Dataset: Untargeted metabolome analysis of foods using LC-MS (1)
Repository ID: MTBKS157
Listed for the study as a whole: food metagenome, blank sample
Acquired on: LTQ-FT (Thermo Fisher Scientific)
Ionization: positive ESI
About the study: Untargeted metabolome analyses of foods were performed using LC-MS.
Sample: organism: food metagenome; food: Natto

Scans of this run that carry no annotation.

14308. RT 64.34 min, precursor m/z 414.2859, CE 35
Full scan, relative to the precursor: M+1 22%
```text
283.1976:13
286.1673:32
298.2934:16
304.2340:24
344.1994:19
350.3394:12
360.1905:67
378.3465:502
396.2716:999
```

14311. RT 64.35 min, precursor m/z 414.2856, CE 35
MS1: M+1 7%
```text
251.1306:52
285.0456:68
325.2698:19
339.8975:39
342.2864:47
352.2488:73
360.1347:213
378.2895:821
396.1606:999
```

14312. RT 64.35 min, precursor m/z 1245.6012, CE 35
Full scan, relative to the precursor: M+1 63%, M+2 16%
```text
531.5106:999
779.3216:236
805.9288:658
869.6765:350
913.5057:324
937.4905:198
955.9366:863
981.5052:148
1004.1803:236
1021.3359:476
1036.6226:343
1041.3459:173
1086.2820:468
1100.7606:149
1113.4882:323
```

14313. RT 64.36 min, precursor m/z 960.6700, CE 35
```text
302.9216:11
321.0023:24
339.0229:22
365.1920:12
383.2576:10
405.3211:52
423.3388:287
441.3237:408
458.8453:33
483.0703:18
500.9719:30
580.8643:18
581.4749:176
599.3078:999
616.4114:44
617.0676:408
621.2280:21
634.3940:13
635.0753:100
779.0536:17
783.0593:24
797.1661:316
```

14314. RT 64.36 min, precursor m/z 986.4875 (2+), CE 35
```text
1646.7244:69
1810.9187:67
1818.6106:128
1840.6975:96
1868.3251:42
1871.5658:176
1882.4711:105
1887.2052:48
1894.5519:50
1903.9866:39
1906.4181:60
1929.0831:999
1933.3370:58
1934.9797:52
1937.5930:89
1938.7717:247
1939.7576:104
1944.8855:43
1946.9547:47
1955.8280:137
1961.8254:133
1972.4908:42
```

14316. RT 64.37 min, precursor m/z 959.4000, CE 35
```text
320.8472:159
423.1399:602
439.0677:119
441.3875:999
457.3413:74
580.9149:68
599.2554:970
617.6181:114
620.4364:74
681.8255:112
743.8331:46
778.8392:46
797.1636:539
829.0694:110
852.5009:196
861.5428:77
887.9695:92
913.2119:201
941.0598:97
```

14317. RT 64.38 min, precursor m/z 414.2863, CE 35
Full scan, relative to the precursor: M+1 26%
```text
284.7161:24
286.0916:45
297.2114:10
308.7529:54
324.2662:16
339.7578:40
344.3671:24
378.3348:694
382.0544:42
395.3103:28
396.3931:999
402.4754:149
```

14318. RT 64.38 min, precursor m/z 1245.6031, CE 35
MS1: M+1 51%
```text
548.6538:150
555.5876:161
582.4110:496
636.5548:395
687.5430:207
798.8392:999
842.8341:120
881.4351:169
955.3552:100
963.3948:110
996.5399:494
999.0132:465
1063.1755:181
1096.5117:860
1098.5260:126
1113.7424:453
1151.1786:120
1155.0160:852
1158.2029:150
1190.4104:366
1197.7244:99
1232.0055:582
```

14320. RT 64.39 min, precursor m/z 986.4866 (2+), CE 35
```text
599.6793:51
616.9961:51
959.0912:403
995.2979:58
1013.3269:421
1813.0323:62
1841.2230:56
1885.9290:162
1889.7533:116
1903.8713:184
1925.4524:127
1927.3182:79
1934.0865:51
1939.1838:142
1945.0608:288
1946.5177:50
1955.0922:56
1959.7805:118
1964.9911:824
1967.9796:99
1972.1091:212
1973.0808:999
```

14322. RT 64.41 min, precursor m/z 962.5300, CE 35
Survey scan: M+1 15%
```text
273.2797:714
282.2724:774
406.3705:276
412.7524:177
496.1953:609
510.2758:340
600.2629:443
638.2962:667
692.3300:401
702.1676:997
742.8367:800
806.3235:819
830.9485:819
843.8004:682
851.4633:441
875.0532:313
890.3323:232
904.9487:456
919.0445:779
922.6414:655
944.6981:999
950.7737:674
```

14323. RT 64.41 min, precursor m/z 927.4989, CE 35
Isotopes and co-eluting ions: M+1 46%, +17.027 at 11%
```text
371.0782:756
563.2910:659
651.1973:999
699.4948:592
730.4966:395
881.9337:646
894.3442:938
```

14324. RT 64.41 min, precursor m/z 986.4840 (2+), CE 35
```text
1013.3591:51
1780.2996:149
1810.2416:40
1834.0177:57
1861.6345:123
1864.3126:53
1868.4480:116
1882.4091:64
1885.5782:59
1886.7047:41
1890.9045:80
1912.9319:50
1918.5746:42
1927.5201:78
1931.4451:49
1935.0906:181
1941.4281:999
1947.0105:192
1950.4386:157
1952.1482:146
1952.9032:131
1957.6238:208
```

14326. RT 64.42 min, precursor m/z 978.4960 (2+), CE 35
```text
499.4578:183
891.5635:127
897.4426:260
959.0870:98
997.4064:362
1280.8149:109
1281.6107:145
1282.5886:91
1836.7623:787
1843.0555:489
1852.4176:117
1905.5875:849
1907.3324:98
1909.3754:204
1912.8137:122
1916.7638:324
1923.5104:98
1932.1117:161
1935.5494:380
1945.5306:360
1950.1976:97
1951.5394:999
```

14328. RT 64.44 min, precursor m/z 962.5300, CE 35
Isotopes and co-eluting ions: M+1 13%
```text
303.9050:255
330.8122:797
423.2399:398
425.1801:263
487.2269:999
602.3033:386
693.4352:420
696.0883:720
732.1948:919
777.7479:424
800.3470:245
840.6629:290
876.3055:154
908.6421:285
918.6778:222
945.7291:296
```

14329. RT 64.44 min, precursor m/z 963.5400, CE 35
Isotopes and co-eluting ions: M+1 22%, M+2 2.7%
```text
323.7580:317
463.4424:410
499.5473:999
576.5114:189
601.1259:520
602.5733:404
619.0662:292
626.2996:292
660.7008:481
661.3293:603
667.3245:205
673.6735:318
702.3007:321
713.6684:333
789.5513:219
882.4731:656
884.1840:341
888.8088:629
892.1465:245
897.4423:388
917.5313:211
946.6143:586
```

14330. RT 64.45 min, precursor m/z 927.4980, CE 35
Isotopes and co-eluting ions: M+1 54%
```text
422.5028:172
481.2311:188
484.4348:102
500.0599:170
509.7726:254
655.3043:283
779.4874:357
789.4639:323
794.5872:170
796.0038:128
861.8119:857
882.7874:427
891.0620:999
910.0624:332
```

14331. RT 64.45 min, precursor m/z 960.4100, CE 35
```text
320.9145:26
338.9851:17
351.2280:13
365.2761:22
383.2613:15
405.4180:51
423.3633:343
441.2865:460
458.4219:20
459.1702:18
483.0373:17
500.9495:46
581.3773:245
599.2980:999
616.2924:32
617.0799:392
621.0599:15
635.0210:116
779.1988:13
783.1580:18
797.1620:327
```

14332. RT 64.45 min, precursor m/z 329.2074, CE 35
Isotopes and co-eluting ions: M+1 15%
```text
125.9165:15
153.9207:14
170.0610:25
181.9606:14
199.8857:20
239.0880:11
241.1595:11
267.1278:12
283.1315:29
285.2341:999
311.2783:105
```

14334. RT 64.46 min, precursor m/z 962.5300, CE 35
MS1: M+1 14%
```text
426.4065:680
459.2067:235
466.3389:238
518.7628:132
573.4459:176
578.6916:311
602.6973:999
619.9316:191
689.8776:535
723.8406:176
736.6868:230
744.5974:610
754.6500:307
815.1294:199
916.1814:411
```

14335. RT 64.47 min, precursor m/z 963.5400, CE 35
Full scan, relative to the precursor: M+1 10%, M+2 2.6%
```text
367.2934:147
526.4334:169
572.1047:217
601.7388:449
602.6261:146
626.4257:373
630.0345:223
635.8151:266
689.1766:285
697.2339:235
759.9527:282
783.2562:172
793.9669:181
801.4363:543
841.9546:230
850.8184:375
881.5500:593
888.8890:495
890.2261:863
933.7031:158
935.6459:372
936.8880:999
```

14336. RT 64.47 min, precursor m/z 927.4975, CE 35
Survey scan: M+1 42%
```text
346.1582:939
410.3108:352
649.5196:293
670.0963:273
724.3465:591
781.5953:371
790.5275:511
803.7582:154
876.2138:404
880.6196:999
909.8203:761
```

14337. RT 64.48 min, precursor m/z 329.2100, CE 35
```text
126.0311:17
144.1016:12
170.1509:31
200.0360:30
239.2354:16
241.3062:14
283.0545:11
285.1718:999
311.3041:102
```

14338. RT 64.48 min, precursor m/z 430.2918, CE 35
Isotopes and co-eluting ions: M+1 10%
```text
210.0383:55
243.0878:10
273.2927:270
299.1714:604
359.8215:12
384.2720:568
394.1653:29
409.3514:22
412.1921:999
413.0043:22
```

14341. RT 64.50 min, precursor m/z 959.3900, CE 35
```text
365.3380:77
405.1005:110
423.2432:368
441.4449:228
581.4100:106
599.3335:999
614.9810:121
616.7131:394
617.3806:245
620.9533:131
635.3582:161
715.6511:67
725.4487:87
752.3050:96
778.4582:104
796.7771:255
797.4389:259
827.3836:193
841.7291:75
883.6678:110
901.5665:83
949.5886:90
```

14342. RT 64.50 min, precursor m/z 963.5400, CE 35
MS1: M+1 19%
```text
427.3943:146
494.3932:146
507.3200:370
567.7053:166
600.8751:235
617.7748:164
621.5679:341
634.5552:262
662.0020:243
684.2597:488
740.1282:296
747.3771:192
811.8024:204
824.5108:318
829.8745:233
843.7414:147
852.6002:480
890.6319:429
897.9857:999
914.1184:319
935.6134:315
951.0069:357
```

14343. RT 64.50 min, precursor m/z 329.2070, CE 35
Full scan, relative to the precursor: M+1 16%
```text
126.1535:11
144.1428:15
153.9813:22
170.0973:24
239.2110:16
241.1510:17
283.1403:24
285.2244:999
311.1964:82
```

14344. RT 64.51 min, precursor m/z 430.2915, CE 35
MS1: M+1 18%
```text
172.9241:16
210.0304:62
273.1921:357
299.1344:535
317.3740:16
358.6536:11
384.2313:446
386.3658:16
394.3015:25
407.3919:26
412.3225:999
416.2177:25
```

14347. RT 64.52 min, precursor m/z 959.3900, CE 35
```text
423.3929:258
441.0309:327
501.1291:492
510.2709:312
599.6521:306
615.4485:186
635.2720:357
658.2167:179
737.1655:999
741.4929:313
776.5890:280
810.9711:357
813.6959:372
827.4175:325
842.2366:446
914.7518:702
927.8398:916
930.2570:587
937.0476:766
940.6990:278
```

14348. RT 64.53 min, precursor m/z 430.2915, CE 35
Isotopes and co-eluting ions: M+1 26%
```text
210.1528:54
273.2359:253
299.2285:360
366.3275:11
384.2854:441
394.1930:16
412.2449:999
```

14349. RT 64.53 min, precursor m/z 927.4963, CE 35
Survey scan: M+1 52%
```text
419.9312:200
485.0976:140
642.3902:264
646.5485:260
654.3340:311
658.9197:236
748.6198:139
763.7502:173
766.8395:171
769.5048:147
790.4359:255
828.0567:535
841.6096:195
848.1548:211
871.6024:291
876.5468:371
880.6066:999
892.5178:308
894.1500:205
900.7275:368
905.8337:295
910.7350:493
```

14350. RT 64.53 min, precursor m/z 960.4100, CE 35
```text
303.0639:10
320.8120:20
339.0691:19
351.1461:12
365.4068:13
383.3644:13
405.3657:60
423.3735:330
441.3284:436
458.6622:24
482.8472:15
500.9755:40
580.9147:15
581.5188:221
599.3160:999
616.3898:38
617.0882:420
621.1397:15
635.0255:105
778.9821:12
783.0309:24
797.1736:328
```

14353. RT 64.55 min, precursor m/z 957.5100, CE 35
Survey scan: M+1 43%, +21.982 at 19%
```text
409.0090:999
570.2166:270
599.4106:542
638.3063:260
669.6257:305
792.8826:438
810.1710:231
816.4659:424
840.7073:505
841.5410:240
867.8995:128
902.8127:801
922.9308:480
929.5187:302
936.8213:453
939.8994:499
```

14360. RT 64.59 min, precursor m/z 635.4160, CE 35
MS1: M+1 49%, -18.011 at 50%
```text
243.1022:126
255.1937:176
287.2423:224
344.3862:164
432.2225:432
440.2053:658
449.2594:224
452.1993:251
454.3660:123
523.1975:110
543.4485:930
546.0409:115
548.1625:155
578.0775:261
580.5654:141
599.5452:454
601.5095:184
616.8565:999
617.5678:480
622.6824:581
623.6985:326
626.5486:687
```

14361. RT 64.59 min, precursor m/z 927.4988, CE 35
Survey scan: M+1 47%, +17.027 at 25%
```text
497.7557:229
534.2775:784
643.4804:509
667.1339:778
740.5618:335
766.7372:570
778.3228:245
806.1478:999
910.2042:264
910.8260:547
```

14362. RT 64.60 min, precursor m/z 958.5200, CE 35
```text
583.4116:739
680.5382:456
714.4019:496
768.5097:437
788.1682:475
792.8743:427
806.5436:749
826.4680:999
844.6788:437
939.4443:436
940.5808:995
```

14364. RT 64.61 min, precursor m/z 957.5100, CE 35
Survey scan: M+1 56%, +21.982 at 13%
```text
501.1735:324
512.0624:501
559.7991:285
660.5499:723
667.0544:232
731.2071:645
739.5041:196
745.7017:184
750.8926:595
776.5322:180
799.0762:367
826.4601:999
853.4978:218
858.7009:203
864.3342:311
874.9932:186
875.8138:279
882.7269:762
895.3729:486
900.4014:391
901.0195:573
944.9292:897
```

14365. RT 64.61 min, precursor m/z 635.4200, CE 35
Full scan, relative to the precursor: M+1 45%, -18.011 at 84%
```text
191.1333:578
245.1278:664
373.2664:371
425.9648:913
436.1685:657
440.3845:625
499.4097:944
504.2736:652
520.4554:545
521.4809:374
524.3084:441
546.7800:571
571.6747:736
578.4927:523
599.0131:476
613.3599:523
617.0480:686
617.8767:999
621.9734:917
623.6486:380
625.9376:692
626.6633:399
```

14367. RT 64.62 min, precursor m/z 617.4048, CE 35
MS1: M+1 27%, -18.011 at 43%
```text
215.0579:78
271.0684:281
337.3359:164
354.4031:105
365.0721:108
402.0402:109
415.8500:76
467.8732:405
468.5098:184
484.8576:75
486.7784:92
502.3547:84
526.6746:201
554.4311:223
573.3610:323
580.9915:141
584.9332:269
585.5394:999
594.1515:108
599.4935:543
608.1476:125
614.5012:86
```

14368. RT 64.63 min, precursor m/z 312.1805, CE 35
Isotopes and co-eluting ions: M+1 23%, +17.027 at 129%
```text
102.0058:54
119.9923:375
153.0230:16
193.1781:28
211.1607:21
240.8594:17
248.1804:19
249.0849:18
266.2203:34
270.8954:13
276.3412:93
294.2128:999
295.1796:22
```

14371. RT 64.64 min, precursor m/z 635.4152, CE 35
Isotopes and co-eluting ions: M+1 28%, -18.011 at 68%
```text
204.2138:98
215.1429:87
374.3918:78
398.1841:141
409.6695:153
414.2549:104
469.2822:94
503.8555:196
505.3305:114
519.1952:88
520.2543:116
527.3955:238
546.2917:79
548.8103:232
591.4139:241
597.3262:236
599.3972:124
604.2725:101
608.7339:141
617.4112:999
618.7812:93
622.8389:82
```

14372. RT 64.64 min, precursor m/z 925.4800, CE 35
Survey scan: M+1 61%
```text
346.2765:87
370.4021:72
423.3344:43
463.2079:100
472.4355:111
484.0511:100
627.1744:117
652.3620:80
688.2097:146
730.2499:152
751.6377:102
792.4452:90
793.3568:68
807.3990:68
808.1674:82
813.5806:92
822.2407:59
831.2049:274
867.4243:67
907.5161:999
```

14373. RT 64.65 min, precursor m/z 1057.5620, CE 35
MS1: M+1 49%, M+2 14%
```text
353.2558:999
```

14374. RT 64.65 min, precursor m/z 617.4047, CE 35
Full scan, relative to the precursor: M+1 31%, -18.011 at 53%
```text
271.0786:147
272.2875:149
334.9614:60
336.3470:85
354.2975:81
435.4808:71
467.2198:141
485.0377:113
486.1676:93
490.4332:54
494.2249:197
518.4243:52
528.6821:58
567.3686:57
573.3341:103
581.3279:53
584.7370:66
585.3565:999
587.0699:59
597.1323:123
598.3616:169
599.2822:430
```

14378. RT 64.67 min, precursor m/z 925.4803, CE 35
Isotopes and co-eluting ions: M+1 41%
```text
289.8355:266
351.2881:110
628.8434:258
661.2243:355
695.5175:133
720.1359:729
760.0955:999
767.8198:666
784.1374:537
805.2055:811
812.6116:76
840.4631:332
843.6929:287
874.1386:453
898.3988:461
901.9402:208
907.6019:379
```

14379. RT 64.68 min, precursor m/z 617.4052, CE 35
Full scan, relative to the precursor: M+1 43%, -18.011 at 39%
```text
228.2251:58
240.9585:59
271.2359:76
272.0810:49
355.2378:52
365.0466:55
414.8189:77
417.3938:125
423.3285:124
453.3925:97
469.4323:42
482.1584:44
486.4318:74
493.9644:145
513.7245:68
547.4198:44
573.3112:44
581.3261:102
585.3150:999
592.4465:115
599.5049:317
600.4412:76
```

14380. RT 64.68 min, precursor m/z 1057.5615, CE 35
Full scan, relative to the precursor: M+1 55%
```text
327.3746:222
531.9019:236
556.3042:170
712.2983:233
880.6765:220
1012.4321:110
1027.7052:999
```

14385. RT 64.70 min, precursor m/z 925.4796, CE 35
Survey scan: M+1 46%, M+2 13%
```text
516.3333:260
522.4812:622
529.1177:229
623.5151:323
630.5261:999
655.2571:205
665.2433:523
682.6647:350
732.5272:295
737.3990:538
765.6089:221
775.5445:228
793.0237:344
803.9748:441
805.6671:284
806.5704:596
813.0455:274
859.3466:429
871.8520:738
881.3812:373
886.1893:925
907.2562:552
```

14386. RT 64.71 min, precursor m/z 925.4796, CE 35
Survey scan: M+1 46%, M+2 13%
```text
331.3906:214
403.1331:137
495.8655:258
571.3217:118
607.8958:247
722.3206:238
778.8233:128
780.4998:177
804.7824:999
843.3391:423
844.6563:577
855.7056:194
905.1650:684
908.4439:218
911.3560:438
```

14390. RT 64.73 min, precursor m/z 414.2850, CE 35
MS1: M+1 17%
```text
256.2918:10
272.3025:19
274.2773:33
277.2478:17
284.2584:47
286.2476:36
304.1084:32
312.3279:12
360.3469:77
378.2886:660
396.2928:999
```

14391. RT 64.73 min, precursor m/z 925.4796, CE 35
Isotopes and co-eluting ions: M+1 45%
```text
384.0018:79
437.2458:189
441.3686:144
568.2816:302
614.4067:98
658.3708:101
666.3793:164
762.3461:151
763.0375:181
794.4384:150
842.3449:223
855.3103:161
864.2283:415
864.8438:195
868.7072:201
887.4612:248
890.9072:633
894.0836:345
905.3467:97
907.7913:999
908.6936:514
```

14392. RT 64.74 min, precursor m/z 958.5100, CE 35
```text
256.1543:291
371.4553:188
454.9892:77
527.5635:138
529.4787:55
600.3917:127
601.6545:145
666.3774:94
681.0075:313
696.6021:206
722.8026:55
726.3968:97
819.0086:836
826.5845:848
827.7572:192
830.7162:999
887.3110:478
891.9203:480
904.4499:205
939.5870:127
941.0875:501
946.4418:225
```

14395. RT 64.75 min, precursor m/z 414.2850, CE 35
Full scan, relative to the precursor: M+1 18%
```text
259.2325:31
272.1646:29
274.2266:36
277.1984:21
284.2077:31
286.2322:36
295.1893:11
302.3712:13
304.2223:35
360.3195:63
378.2749:726
396.2560:999
```

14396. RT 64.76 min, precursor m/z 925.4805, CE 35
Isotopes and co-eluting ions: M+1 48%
```text
271.2931:75
357.2744:54
562.4420:113
583.5410:70
639.8461:185
643.5135:273
663.2424:65
666.1448:168
682.8150:188
691.3182:161
707.5605:80
782.7662:148
795.4475:81
797.0838:109
839.9781:256
857.9092:119
888.2025:81
896.3333:114
899.6851:209
905.1255:999
908.8915:206
```

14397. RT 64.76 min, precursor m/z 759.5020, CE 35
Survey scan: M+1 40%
```text
199.0900:17
303.1154:83
416.0180:85
487.0049:13
497.2913:16
514.7231:13
515.3610:575
544.4059:12
594.7657:12
595.3762:14
600.4683:24
628.3438:999
666.4594:21
693.9560:61
741.2813:120
```

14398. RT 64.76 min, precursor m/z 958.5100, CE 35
```text
481.4575:270
520.4076:128
572.5159:128
669.4705:835
672.4868:456
696.4398:364
714.5557:248
750.4071:235
798.7828:374
811.4764:643
813.3597:222
826.5429:311
827.8368:139
869.6141:999
914.3028:851
926.5084:735
927.6049:402
941.5095:139
942.2187:226
```

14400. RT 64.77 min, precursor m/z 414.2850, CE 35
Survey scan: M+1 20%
```text
259.2636:35
272.1594:26
274.2379:28
277.2024:20
284.0661:45
286.1892:22
304.2357:35
360.3875:68
378.3227:616
396.2878:999
```

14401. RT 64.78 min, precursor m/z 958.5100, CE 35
```text
340.4229:615
656.0637:503
702.6191:926
713.5081:266
736.4444:639
792.9002:447
844.1031:999
```

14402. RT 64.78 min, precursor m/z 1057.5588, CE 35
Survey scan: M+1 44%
```text
427.2331:999
440.3647:656
499.3849:400
794.8339:663
928.3246:243
937.1460:509
985.7181:311
1039.2034:933
```

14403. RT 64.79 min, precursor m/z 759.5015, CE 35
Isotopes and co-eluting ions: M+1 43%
```text
275.2489:14
303.1595:51
416.2452:168
515.3002:666
555.9397:11
600.2868:28
628.2552:999
741.4050:138
```

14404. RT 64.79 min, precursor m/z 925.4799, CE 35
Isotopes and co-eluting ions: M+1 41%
```text
505.4358:203
527.5947:886
645.4621:970
796.9255:999
803.0930:389
814.0204:793
815.5579:715
909.5939:428
```

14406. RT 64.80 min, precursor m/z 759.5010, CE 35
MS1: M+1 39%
```text
303.1495:55
416.2437:122
487.3588:19
515.2145:704
600.3685:28
628.3549:999
693.8204:12
694.5143:18
713.3062:16
731.9445:14
741.4015:127
```

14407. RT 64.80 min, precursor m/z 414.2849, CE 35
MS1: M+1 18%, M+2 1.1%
```text
259.2855:12
260.2106:12
272.1552:20
273.2025:11
274.1683:18
275.2222:19
278.3041:16
284.0927:14
285.2052:21
286.2171:11
287.1331:13
302.0138:12
304.2638:14
305.2689:19
313.1773:12
333.3829:13
361.2735:65
369.2202:15
378.3370:124
379.3075:670
396.3047:235
397.3955:999
```

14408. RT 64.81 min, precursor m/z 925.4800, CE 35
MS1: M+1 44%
```text
422.0330:127
447.3228:379
492.4018:129
506.3156:523
513.3076:143
563.3828:200
567.1084:100
587.7138:79
656.6242:173
667.4184:182
708.8045:190
786.6716:463
810.4501:111
822.4692:384
827.6107:117
835.6375:132
859.3253:417
884.2087:366
890.6898:999
897.5346:998
909.1885:683
917.9414:71
```
